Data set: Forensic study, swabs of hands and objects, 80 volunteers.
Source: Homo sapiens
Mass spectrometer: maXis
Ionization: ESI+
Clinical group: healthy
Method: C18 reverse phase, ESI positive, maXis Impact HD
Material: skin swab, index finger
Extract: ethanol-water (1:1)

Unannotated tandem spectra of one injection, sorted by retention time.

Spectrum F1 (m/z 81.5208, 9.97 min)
m=77.8792 h=3
m=79.0181 h=100
m=79.0660 h=2
m=79.9292 h=2

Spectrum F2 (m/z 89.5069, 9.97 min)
m=76.9330 h=15
m=77.9969 h=34
m=78.9300 h=15
m=79.0178 h=58
m=79.0360 h=14
m=86.9401 h=15
m=87.0039 h=100
m=87.0643 h=11
m=88.0040 h=45

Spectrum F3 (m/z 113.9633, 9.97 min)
m=83.0134 h=15
m=89.9951 h=15
m=90.0215 h=15
m=90.9481 h=14
m=93.0051 h=15
m=93.9680 h=13
m=99.0052 h=18
m=102.0046 h=34
m=102.8999 h=4
m=103.0109 h=15
m=110.8852 h=7
m=111.0105 h=21
m=113.9636 h=100

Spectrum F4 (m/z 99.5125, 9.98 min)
m=79.0007 h=15
m=79.0187 h=16
m=87.0040 h=76
m=88.0109 h=19
m=88.0235 h=84
m=89.0016 h=17
m=91.0277 h=16
m=96.0103 h=28
m=97.0098 h=100
m=97.0266 h=30

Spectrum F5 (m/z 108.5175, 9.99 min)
m=75.0322 h=24
m=78.0020 h=39
m=86.0029 h=11
m=87.0061 h=100
m=90.9461 h=12
m=95.0095 h=33
m=96.0099 h=77
m=97.0177 h=34
m=98.0178 h=46
m=98.0740 h=31
m=99.0172 h=55
m=99.0627 h=10
m=105.0118 h=60
m=106.9560 h=20

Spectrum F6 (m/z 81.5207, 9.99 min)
m=78.9353 h=9
m=79.0174 h=100
m=79.1031 h=5
m=80.0092 h=2

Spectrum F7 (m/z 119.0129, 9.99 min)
m=84.9333 h=23
m=84.9608 h=22
m=86.9475 h=19
m=89.9479 h=16
m=92.9706 h=15
m=99.9451 h=19
m=100.9892 h=22
m=108.9594 h=26
m=109.9702 h=20
m=112.9609 h=21
m=113.9667 h=22
m=117.0366 h=29
m=119.0150 h=100

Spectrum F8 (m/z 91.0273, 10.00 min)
m=75.0115 h=4
m=78.9300 h=4
m=79.0179 h=35
m=80.0127 h=3
m=87.8898 h=4
m=87.9830 h=3
m=88.0238 h=100
m=88.0912 h=2
m=89.0293 h=4
m=89.0622 h=2
m=91.0258 h=3

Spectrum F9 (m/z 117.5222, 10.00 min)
m=88.0389 h=81
m=99.9511 h=63
m=100.0226 h=32
m=103.9552 h=71
m=106.9683 h=100
m=108.9615 h=60

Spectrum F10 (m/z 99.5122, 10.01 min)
m=78.0011 h=39
m=79.0124 h=34
m=82.9951 h=46
m=84.9423 h=30
m=85.9456 h=41
m=87.0026 h=73
m=88.0061 h=48
m=88.0205 h=100
m=88.9964 h=29
m=90.0044 h=34
m=96.0105 h=94
m=97.0088 h=81
m=97.0279 h=64
m=98.0023 h=45

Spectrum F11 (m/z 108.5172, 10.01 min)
m=77.9966 h=9
m=80.0037 h=9
m=86.0071 h=9
m=87.0038 h=100
m=89.0639 h=6
m=89.9403 h=5
m=96.0090 h=30
m=96.9373 h=6
m=97.0293 h=8
m=97.9400 h=4
m=98.0140 h=22
m=98.0817 h=8
m=98.1289 h=11
m=99.0140 h=10
m=104.0138 h=13
m=105.0157 h=12

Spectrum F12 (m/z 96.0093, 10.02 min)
m=75.0338 h=100
m=86.0046 h=45
m=94.0006 h=16
